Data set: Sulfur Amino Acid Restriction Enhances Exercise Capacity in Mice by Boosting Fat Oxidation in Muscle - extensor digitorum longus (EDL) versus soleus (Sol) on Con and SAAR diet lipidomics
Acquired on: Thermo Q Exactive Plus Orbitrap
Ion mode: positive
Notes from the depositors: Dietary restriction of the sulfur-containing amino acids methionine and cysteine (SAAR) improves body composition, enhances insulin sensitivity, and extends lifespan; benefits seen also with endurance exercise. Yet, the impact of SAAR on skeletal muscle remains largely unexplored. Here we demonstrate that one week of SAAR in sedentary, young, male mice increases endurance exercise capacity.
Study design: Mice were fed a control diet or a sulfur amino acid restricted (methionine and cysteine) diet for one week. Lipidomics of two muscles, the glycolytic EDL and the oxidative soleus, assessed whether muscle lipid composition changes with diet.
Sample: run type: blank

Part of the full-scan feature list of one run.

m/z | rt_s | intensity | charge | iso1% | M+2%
266.283 | 808 | 6.3e4 | - | - | -
574.315 | 808 | 4.9e4 | - | - | -
731.656 | 808 | 4.6e4 | - | - | -
546.451 | 810 | 1.3e5 | - | - | -
547.402 | 810 | 8.6e4 | - | - | -
725.099 | 810 | 7.7e4 | - | - | -
433.291 | 810 | 6.3e4 | - | - | -
469.328 | 811 | 2.4e5 | - | - | -
768.531 | 811 | 1.4e5 | 1 | 40 | -
520.435 | 811 | 1.1e5 | - | - | -
538.519 | 811 | 9.8e4 | - | - | -
608.597 | 811 | 9.2e4 | - | - | -
548.466 | 811 | 8.4e4 | - | - | -
307.190 | 811 | 7.7e4 | - | - | -
425.361 | 811 | 6.7e4 | - | - | -
397.349 | 811 | 5.7e4 | - | - | -
506.419 | 811 | 4.9e4 | - | - | -
538.555 | 812 | 2.1e5 | 1 | 56 | -
521.529 | 812 | 2.0e5 | 1 | 37 | -
569.384 | 812 | 2.0e5 | 1 | 32 | -
711.638 | 812 | 1.8e5 | 1 | 59 | -
678.676 | 812 | 7.7e4 | - | - | -
608.633 | 812 | 5.9e4 | - | - | -
591.570 | 812 | 5.0e4 | - | - | -
685.051 | 812 | 4.9e4 | - | - | -
824.780 | 812 | 4.7e4 | - | - | -
739.644 | 812 | 4.2e4 | - | - | -
360.207 | 812 | 4.0e4 | - | - | -
736.504 | 814 | 1.6e5 | 1 | 56 | -
679.669 | 814 | 1.4e5 | 1 | 51 | -
702.212 | 814 | 5.3e4 | - | - | -
572.436 | 814 | 4.9e4 | - | - | -
888.775 | 814 | 4.4e4 | - | - | -
419.225 | 814 | 4.2e4 | - | - | -
733.664 | 815 | 7.9e4 | - | - | -
741.660 | 815 | 6.6e4 | - | - | -
969.858 | 815 | 5.1e4 | - | - | -
646.378 | 815 | 4.8e4 | - | - | -
464.430 | 815 | 3.6e4 | - | - | -
344.315 | 817 | 5.2e4 | - | - | -
